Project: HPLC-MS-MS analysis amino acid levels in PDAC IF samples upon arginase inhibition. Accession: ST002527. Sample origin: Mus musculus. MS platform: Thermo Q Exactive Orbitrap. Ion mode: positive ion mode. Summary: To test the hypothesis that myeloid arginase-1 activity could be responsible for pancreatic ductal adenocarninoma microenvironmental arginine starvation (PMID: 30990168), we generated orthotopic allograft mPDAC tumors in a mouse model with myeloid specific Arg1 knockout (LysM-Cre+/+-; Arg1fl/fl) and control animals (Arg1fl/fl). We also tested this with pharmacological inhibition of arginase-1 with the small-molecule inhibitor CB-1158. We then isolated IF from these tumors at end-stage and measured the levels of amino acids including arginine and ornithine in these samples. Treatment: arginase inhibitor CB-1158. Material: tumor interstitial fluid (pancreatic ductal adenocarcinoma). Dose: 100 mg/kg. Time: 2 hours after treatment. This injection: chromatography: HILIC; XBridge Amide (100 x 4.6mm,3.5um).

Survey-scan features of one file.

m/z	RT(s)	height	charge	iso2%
60.0446	690	7.5e5	-	-
140.0614	690	5.1e4	-	-
383.1102	690	3.3e4	-	-
301.1516	691	7.9e4	-	-
164.0736	691	7.1e4	-	-
125.1072	691	3.6e4	-	-
240.0380	691	3.6e4	-	-
94.0525	691	3.2e4	-	-
279.1020	693	4.0e5	-	-
127.1228	693	2.6e5	-	-
133.1048	693	2.4e5	-	-
140.1261	693	2.4e5	-	-
198.1607	693	1.7e5	-	-
279.6855	693	1.5e5	2	-
122.0773	693	1.5e5	-	-
122.0929	693	1.4e5	-	-
122.1088	693	1.4e5	-	-
345.1540	693	1.3e5	-	-
281.1264	693	1.1e5	-	-
122.0713	693	9.9e4	-	-
298.0220	693	7.8e4	-	-
478.2365	693	6.6e4	-	-
282.0482	693	5.8e4	-	-
421.1487	693	4.9e4	-	-
273.9779	693	4.8e4	-	-
317.0556	693	4.8e4	-	-
151.0612	693	4.6e4	-	-
222.0981	693	4.4e4	-	-
419.0865	693	4.3e4	-	-
303.1080	693	4.1e4	-	-
354.1166	693	3.7e4	-	-
139.8768	693	3.3e4	-	-
241.1057	693	3.2e4	-	-
177.0606	694	9.3e4	-	-
133.1020	694	8.2e4	-	-
397.1043	694	6.6e4	-	-
138.1155	694	4.4e4	-	-
146.1710	694	4.3e4	-	-
206.1576	694	4.1e4	-	-
142.1225	694	3.9e4	-	-
140.1664	696	2.7e5	-	-
140.1422	696	4.8e4	-	-
140.0710	696	4.6e4	-	-
121.4575	696	3.6e4	-	-
123.1033	696	3.3e4	-	-
140.8830	697	2.5e5	-	-
339.1457	697	1.6e5	-	-
361.1279	697	1.4e5	-	-
456.2551	697	1.1e5	-	-
122.1331	697	9.2e4	-	-
139.3426	697	8.7e4	-	-
140.8796	697	8.1e4	-	-
140.8851	697	7.8e4	-	-
122.1209	697	7.8e4	-	-
139.3360	697	6.9e4	-	-
202.0435	697	6.7e4	-	-
77.0269	697	5.6e4	-	-
338.1425	697	4.7e4	-	-
198.0523	697	4.2e4	-	-
77.0709	697	4.1e4	-	-
205.1289	697	3.8e4	-	-
102.0661	697	3.4e4	-	-
375.0973	697	3.3e4	-	-
224.1387	697	3.3e4	-	-
200.0455	699	6.4e5	-	-
323.1727	699	5.3e5	-	-
122.0796	699	4.1e5	-	-
122.0880	699	3.9e5	-	-
124.0887	699	2.4e5	-	-
122.0366	699	1.1e5	-	-
134.0939	699	1.0e5	-	-
375.1220	699	7.5e4	-	-
122.0494	699	7.4e4	-	-
377.1012	699	6.1e4	-	-
193.0347	699	5.9e4	-	-
93.0991	699	4.3e4	-	-
320.0040	699	4.2e4	-	-
138.0913	699	3.7e4	-	-
272.0913	699	3.6e4	-	-
409.1817	699	3.1e4	-	-
162.0896	700	6.8e5	-	-
122.0891	700	4.5e5	-	-
121.0873	700	3.9e5	-	-
139.3386	700	2.6e5	-	-
122.1091	700	2.0e5	-	-
122.1314	700	9.3e4	-	-
104.0867	700	8.9e4	-	-
122.7149	700	8.8e4	-	-
171.0527	700	7.0e4	-	-
214.6466	700	6.3e4	-	-
175.1439	700	5.1e4	-	-
218.0175	700	3.1e4	-	-
140.0982	701	2.2e5	-	-
122.0920	701	2.1e5	-	-
122.1012	701	2.0e5	-	-
216.0193	701	1.7e5	-	-
140.0861	701	1.6e5	-	-
199.1425	701	1.5e5	-	-
122.0755	701	9.1e4	-	-
138.1014	701	8.1e4	-	-
